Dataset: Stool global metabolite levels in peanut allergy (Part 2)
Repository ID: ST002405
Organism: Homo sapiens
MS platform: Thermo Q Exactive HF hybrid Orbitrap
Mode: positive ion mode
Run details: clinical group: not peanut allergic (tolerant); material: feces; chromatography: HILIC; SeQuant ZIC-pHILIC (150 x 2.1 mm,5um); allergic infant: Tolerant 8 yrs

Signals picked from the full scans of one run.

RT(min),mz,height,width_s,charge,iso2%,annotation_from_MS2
12.66,148.0720,8.6e5,16,-,-,
12.66,127.0687,7.7e5,13,-,-,
12.66,164.0743,7.4e5,13,1,-,
12.68,207.1496,1.6e6,22,1,-,C12H19N2O+
12.71,160.1335,2.9e6,5,-,-,
12.71,148.0608,2.4e6,5,-,-,
12.71,116.0711,1.6e6,12,-,-,
12.71,147.0769,7.8e5,5,-,-,
12.77,234.0435,2.7e6,10,1,2,
12.77,192.0328,7.6e5,9,-,-,
12.86,170.1654,7.5e5,48,-,-,
12.90,234.1089,1.2e6,14,1,2,
13.00,262.1513,1.5e6,10,1,-,
13.03,146.1541,4.2e6,22,-,-,
13.03,276.1193,3.5e6,24,-,-,
13.05,289.1511,1.2e6,12,1,15,
13.14,261.1560,2.2e6,11,1,-,
13.14,204.1346,2.1e6,14,1,-,
13.14,234.1451,7.9e5,10,1,-,
13.26,232.1407,4.7e6,18,1,5,
13.34,304.1617,2.2e6,10,1,-,
13.47,159.1493,2.1e7,47,1,-,
13.47,142.1229,8.4e5,23,-,-,
13.54,247.1402,1.3e7,15,1,3,C9H19N4O4+
13.54,276.1557,9.6e5,10,1,-,C11H22N3O5+
13.69,391.1708,8.9e5,13,1,2,
13.75,319.1612,1.7e7,16,1,1,C12H23N4O6+
13.75,341.1431,1.3e6,11,1,-,
13.84,246.1813,2.7e7,25,1,-,
13.88,235.1806,2.9e6,111,-,-,C14H23N2O+
13.90,177.0508,7.3e5,10,-,-,
13.98,335.1560,8.5e5,14,1,2,
14.00,114.0918,1.5e6,112,-,-,
14.09,118.0866,4.1e7,23,1,-,
14.18,234.0772,7.7e5,33,-,-,
14.22,178.1076,8.7e5,18,-,-,
14.45,145.1018,8.9e5,14,-,-,
14.51,146.1309,9.6e5,27,-,-,
14.53,145.1336,2.0e8,27,1,-,
14.53,80.0502,5.9e6,1012,-,-,
14.55,128.1071,1.7e7,26,1,-,
14.57,212.1392,1.4e7,28,1,-,
14.57,145.1650,9.5e5,16,1,-,
14.64,226.1549,1.3e7,27,-,-,
15.12,337.1715,1.6e6,7,1,2,
15.29,76.0764,1.8e7,37,1,-,
15.48,117.1026,2.7e6,19,1,-,
15.50,100.0762,1.4e6,21,-,-,
15.52,92.0712,4.4e6,26,1,-,
15.65,131.0904,1.7e6,5,-,-,
15.73,131.1180,3.8e8,27,1,-,
15.73,104.1074,5.9e7,25,1,-,
15.73,114.0916,5.1e7,27,1,-,
15.73,72.0815,1.6e6,19,-,-,
15.80,132.1152,2.2e6,27,1,-,
15.80,131.1458,1.6e6,8,1,-,
15.80,131.0917,1.5e6,9,1,-,
15.84,74.0971,9.9e6,26,1,-,
15.84,131.1450,1.8e6,10,1,-,
15.90,115.0950,1.9e6,9,-,-,
15.92,235.1807,1.3e6,19,-,-,C14H23N2O+
15.96,131.1458,1.1e6,9,-,-,
15.96,131.0915,8.2e5,5,-,-,
16.03,163.1078,3.8e6,29,1,-,
16.17,130.6025,2.2e6,20,-,-,
16.19,175.1442,9.2e6,20,1,-,
16.36,265.1118,5.1e6,40,1,1,Thiamine; C12H17N4OS [M]+
16.41,203.1505,1.7e7,24,1,-,
16.49,238.1551,1.1e6,20,1,-,
16.52,122.0815,9.0e5,35,1,-,
16.59,223.1443,1.2e6,19,1,-,
16.59,144.9823,8.8e5,687,-,-,
16.59,180.0869,7.7e5,48,-,-,
16.72,187.1555,4.1e6,34,1,-,
16.72,205.1549,3.2e6,21,1,2,C9H21N2O3+
16.85,147.1130,1.0e6,22,-,-,
16.85,118.0867,8.6e5,132,1,-,
16.94,117.1027,1.3e6,26,1,-,
16.96,298.1874,2.3e6,21,1,-,
17.00,128.9538,2.0e6,196,-,-,
17.02,138.0915,6.1e6,50,1,-,
17.02,121.0652,5.3e6,48,1,-,C8H9O+
17.09,151.6257,1.4e6,20,-,-,
17.11,213.1235,2.5e6,23,1,-,
17.30,189.1599,1.1e7,22,1,-,
17.35,239.1392,1.7e6,17,1,-,C12H19N2O3+
17.37,289.1507,1.5e6,25,1,-,
17.41,185.0901,8.1e5,22,1,-,
17.44,163.1079,4.3e6,27,1,-,
17.44,167.1181,1.1e6,25,1,-,
17.52,204.1345,1.9e6,30,-,-,
17.61,133.0973,1.9e7,26,1,-,
17.61,116.0710,6.1e6,27,-,-,
17.63,185.1398,5.3e6,29,1,-,
17.63,115.0870,1.6e6,24,1,1,
17.65,191.1392,9.2e5,17,-,-,
17.71,103.0871,2.0e6,28,1,-,
17.71,86.0607,1.5e6,28,1,-,
18.06,246.1813,5.8e6,23,1,-,
18.08,173.1399,4.6e6,31,1,-,
